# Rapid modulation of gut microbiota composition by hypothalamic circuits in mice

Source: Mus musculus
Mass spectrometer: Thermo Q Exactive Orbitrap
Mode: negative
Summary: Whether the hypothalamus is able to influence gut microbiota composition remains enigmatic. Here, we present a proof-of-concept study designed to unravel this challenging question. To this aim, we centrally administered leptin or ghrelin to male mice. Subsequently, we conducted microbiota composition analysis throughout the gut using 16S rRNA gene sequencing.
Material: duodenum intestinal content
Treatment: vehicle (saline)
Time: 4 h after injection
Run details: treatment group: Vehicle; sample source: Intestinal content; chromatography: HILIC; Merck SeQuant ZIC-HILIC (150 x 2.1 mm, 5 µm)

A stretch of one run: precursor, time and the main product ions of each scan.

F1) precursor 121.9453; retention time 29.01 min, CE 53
INTENSE (>50%)	61.988
FAINT (<10%)	53.336	63.993	72.737

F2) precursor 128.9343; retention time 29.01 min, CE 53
INTENSE (>50%)	84.944
MODERATE (10-50%)	63.593	67.754	91.993	100.208	108.418	116.570

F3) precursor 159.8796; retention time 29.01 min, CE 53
INTENSE (>50%)	61.988	141.869	159.880
MODERATE (10-50%)	74.095	91.990	115.998

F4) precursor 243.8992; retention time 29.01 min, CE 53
INTENSE (>50%)	61.988
FAINT (<10%)	58.700	87.445	91.991

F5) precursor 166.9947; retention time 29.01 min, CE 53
INTENSE (>50%)	68.996
MODERATE (10-50%)	54.583	55.364	58.347	66.288	139.444

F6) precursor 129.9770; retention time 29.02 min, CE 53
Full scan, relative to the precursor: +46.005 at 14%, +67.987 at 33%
INTENSE (>50%)	61.988
FAINT (<10%)	54.448	57.738	58.417	90.871	103.382	113.589

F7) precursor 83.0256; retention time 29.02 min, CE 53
INTENSE (>50%)	83.025
MODERATE (10-50%)	52.052	72.659
FAINT (<10%)	51.429

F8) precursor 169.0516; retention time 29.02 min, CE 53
INTENSE (>50%)	61.988	73.919	79.958	91.993
MODERATE (10-50%)	54.031

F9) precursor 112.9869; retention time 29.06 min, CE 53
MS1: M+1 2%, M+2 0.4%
INTENSE (>50%)	68.996
FAINT (<10%)	112.987

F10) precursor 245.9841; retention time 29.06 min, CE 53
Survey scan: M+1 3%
INTENSE (>50%)	61.988
FAINT (<10%)	68.996	91.992

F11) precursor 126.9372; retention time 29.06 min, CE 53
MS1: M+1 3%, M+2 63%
INTENSE (>50%)	82.947
FAINT (<10%)	55.884	62.315	78.379	88.232	117.013

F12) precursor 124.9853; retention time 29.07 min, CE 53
INTENSE (>50%)	61.988
FAINT (<10%)	73.942	91.993	96.962

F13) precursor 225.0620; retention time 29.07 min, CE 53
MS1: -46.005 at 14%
INTENSE (>50%)	61.988	91.992	104.929
MODERATE (10-50%)	59.014

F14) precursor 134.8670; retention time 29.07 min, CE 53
INTENSE (>50%)	134.867
MODERATE (10-50%)	65.015	89.025	91.989	92.026
FAINT (<10%)	66.010	91.994	93.001	119.064

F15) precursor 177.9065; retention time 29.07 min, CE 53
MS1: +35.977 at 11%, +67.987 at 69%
INTENSE (>50%)	61.988
MODERATE (10-50%)	53.891	64.308	71.923	83.486	84.766	91.991	104.763	117.690	127.818
FAINT (<10%)	54.569	57.223

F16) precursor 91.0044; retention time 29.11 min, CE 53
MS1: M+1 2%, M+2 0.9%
INTENSE (>50%)	85.800

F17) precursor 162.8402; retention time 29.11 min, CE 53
INTENSE (>50%)	61.988	162.840
FAINT (<10%)	57.691	60.009	134.487

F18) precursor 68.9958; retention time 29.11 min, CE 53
INTENSE (>50%)	53.512	62.197

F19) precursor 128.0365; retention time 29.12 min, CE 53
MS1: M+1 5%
INTENSE (>50%)	128.037
MODERATE (10-50%)	59.595	91.992	101.700	119.499

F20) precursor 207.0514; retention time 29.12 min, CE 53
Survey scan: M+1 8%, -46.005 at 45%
INTENSE (>50%)	61.988
MODERATE (10-50%)	55.949	62.090	73.030	77.940	91.991	122.116	195.138

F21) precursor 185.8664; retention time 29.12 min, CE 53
INTENSE (>50%)	61.988	139.874	157.885
MODERATE (10-50%)	50.005	54.031	91.991	126.017	153.931

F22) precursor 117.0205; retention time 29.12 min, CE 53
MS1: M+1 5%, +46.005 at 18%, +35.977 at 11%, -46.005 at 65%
INTENSE (>50%)	73.030	99.927
MODERATE (10-50%)	76.026	91.990

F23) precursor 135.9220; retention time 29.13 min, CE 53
INTENSE (>50%)	61.988
FAINT (<10%)	55.033	60.362	60.756	103.429

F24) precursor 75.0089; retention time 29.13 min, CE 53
INTENSE (>50%)	75.009
MODERATE (10-50%)	50.251	56.796	57.037	66.370

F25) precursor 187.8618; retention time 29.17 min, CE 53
INTENSE (>50%)	61.988	141.869
MODERATE (10-50%)	159.880
FAINT (<10%)	187.862

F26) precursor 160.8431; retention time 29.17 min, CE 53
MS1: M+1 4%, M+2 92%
INTENSE (>50%)	160.843
FAINT (<10%)	57.073	69.045	91.989

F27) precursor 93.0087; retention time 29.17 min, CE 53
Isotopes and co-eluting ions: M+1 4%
INTENSE (>50%)	65.014	93.010
MODERATE (10-50%)	64.007	65.954	65.999

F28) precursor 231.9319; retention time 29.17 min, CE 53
INTENSE (>50%)	61.988
MODERATE (10-50%)	99.927
FAINT (<10%)	50.560	57.136	62.334	65.504	71.554	81.648	84.556	127.438	146.968	189.591

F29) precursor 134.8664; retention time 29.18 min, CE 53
INTENSE (>50%)	92.026	134.867
MODERATE (10-50%)	65.014	91.992
FAINT (<10%)	64.072

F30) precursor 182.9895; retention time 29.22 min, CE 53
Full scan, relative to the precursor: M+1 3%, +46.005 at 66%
INTENSE (>50%)	68.996
MODERATE (10-50%)	112.987

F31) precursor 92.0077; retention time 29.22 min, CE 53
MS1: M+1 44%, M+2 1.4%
INTENSE (>50%)	56.871	57.696	59.245	70.702	72.235	88.456

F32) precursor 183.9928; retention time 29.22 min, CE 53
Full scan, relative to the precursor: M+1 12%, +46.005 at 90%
INTENSE (>50%)	68.996	69.999
MODERATE (10-50%)	113.990
FAINT (<10%)	57.976	73.086	112.987	119.884	135.825	153.196

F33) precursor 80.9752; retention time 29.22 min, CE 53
INTENSE (>50%)	51.617	51.728	68.069	70.657	74.494

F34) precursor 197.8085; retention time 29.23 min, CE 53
INTENSE (>50%)	61.988	162.840
MODERATE (10-50%)	68.996	75.085	160.843	197.808

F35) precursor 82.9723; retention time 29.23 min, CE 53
INTENSE (>50%)	53.279	57.330	72.898

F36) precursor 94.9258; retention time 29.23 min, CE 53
INTENSE (>50%)	91.993	94.926
MODERATE (10-50%)	51.474	54.982	69.877	81.450

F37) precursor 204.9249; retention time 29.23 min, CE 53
INTENSE (>50%)	61.988
FAINT (<10%)	80.009	83.876	91.989	91.994	113.895	113.916

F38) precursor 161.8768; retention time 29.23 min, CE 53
INTENSE (>50%)	91.990	143.867	161.876
MODERATE (10-50%)	53.000	61.988	79.093

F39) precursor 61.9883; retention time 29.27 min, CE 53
INTENSE (>50%)	61.988

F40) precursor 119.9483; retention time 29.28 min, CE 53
INTENSE (>50%)	61.988
FAINT (<10%)	91.990	119.948

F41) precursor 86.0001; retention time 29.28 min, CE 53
INTENSE (>50%)	86.000
FAINT (<10%)	60.572	61.180

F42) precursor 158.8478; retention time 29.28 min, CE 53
INTENSE (>50%)	158.848
MODERATE (10-50%)	52.997	78.976	133.890

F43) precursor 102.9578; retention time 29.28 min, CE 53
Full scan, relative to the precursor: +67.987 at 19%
INTENSE (>50%)	61.988
MODERATE (10-50%)	54.996	57.090	58.802	62.602	64.106	67.638	99.759

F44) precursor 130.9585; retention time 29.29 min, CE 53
INTENSE (>50%)	86.941	91.992
MODERATE (10-50%)	50.392	51.199	62.525	64.766	78.948	83.402

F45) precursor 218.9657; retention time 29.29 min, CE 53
INTENSE (>50%)	61.988	68.996
MODERATE (10-50%)	91.993	112.986	154.949

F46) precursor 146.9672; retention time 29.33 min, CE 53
INTENSE (>50%)	61.988

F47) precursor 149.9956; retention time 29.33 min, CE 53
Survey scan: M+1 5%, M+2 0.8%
INTENSE (>50%)	106.006	149.996
MODERATE (10-50%)	52.674	66.982	74.833	78.589	81.858	85.242

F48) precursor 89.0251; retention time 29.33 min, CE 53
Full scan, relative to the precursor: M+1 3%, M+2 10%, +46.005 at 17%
INTENSE (>50%)	89.025
FAINT (<10%)	58.766	69.651	78.238

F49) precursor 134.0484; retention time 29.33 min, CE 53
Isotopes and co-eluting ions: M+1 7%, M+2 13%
INTENSE (>50%)	134.049
MODERATE (10-50%)	76.902	91.992	107.038

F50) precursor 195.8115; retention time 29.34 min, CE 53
INTENSE (>50%)	160.844
MODERATE (10-50%)	52.454	61.988	79.693	83.505	108.196

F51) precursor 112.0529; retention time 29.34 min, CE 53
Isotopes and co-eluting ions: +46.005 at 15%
INTENSE (>50%)	112.053
MODERATE (10-50%)	51.064	56.082	63.989	71.086	91.990

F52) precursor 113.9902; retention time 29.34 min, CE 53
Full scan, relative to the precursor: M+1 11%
INTENSE (>50%)	68.996	69.999
MODERATE (10-50%)	56.936	69.080	70.030	97.907	100.995

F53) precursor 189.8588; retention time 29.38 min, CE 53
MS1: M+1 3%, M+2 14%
INTENSE (>50%)	61.988
MODERATE (10-50%)	143.867	161.877
FAINT (<10%)	67.880	91.990	189.859

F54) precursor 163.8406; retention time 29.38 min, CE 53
INTENSE (>50%)	61.989
MODERATE (10-50%)	50.177	75.061	75.685	91.993

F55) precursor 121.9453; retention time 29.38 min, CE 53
INTENSE (>50%)	61.988
FAINT (<10%)	55.020	58.974	91.989

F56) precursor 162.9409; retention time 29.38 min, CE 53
INTENSE (>50%)	61.988
FAINT (<10%)	80.311	81.464	102.603

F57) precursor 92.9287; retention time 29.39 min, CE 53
INTENSE (>50%)	65.015	92.929
MODERATE (10-50%)	64.007

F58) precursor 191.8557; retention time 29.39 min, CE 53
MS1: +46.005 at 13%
INTENSE (>50%)	61.988
MODERATE (10-50%)	91.990	92.999	139.182	145.864	163.874

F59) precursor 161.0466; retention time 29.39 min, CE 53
INTENSE (>50%)	62.294	73.030

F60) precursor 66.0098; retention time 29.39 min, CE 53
INTENSE (>50%)	66.010
FAINT (<10%)	51.556	52.574	52.777	53.377	55.528	56.020	56.255	56.411	58.806	58.911	59.776	62.454	63.663
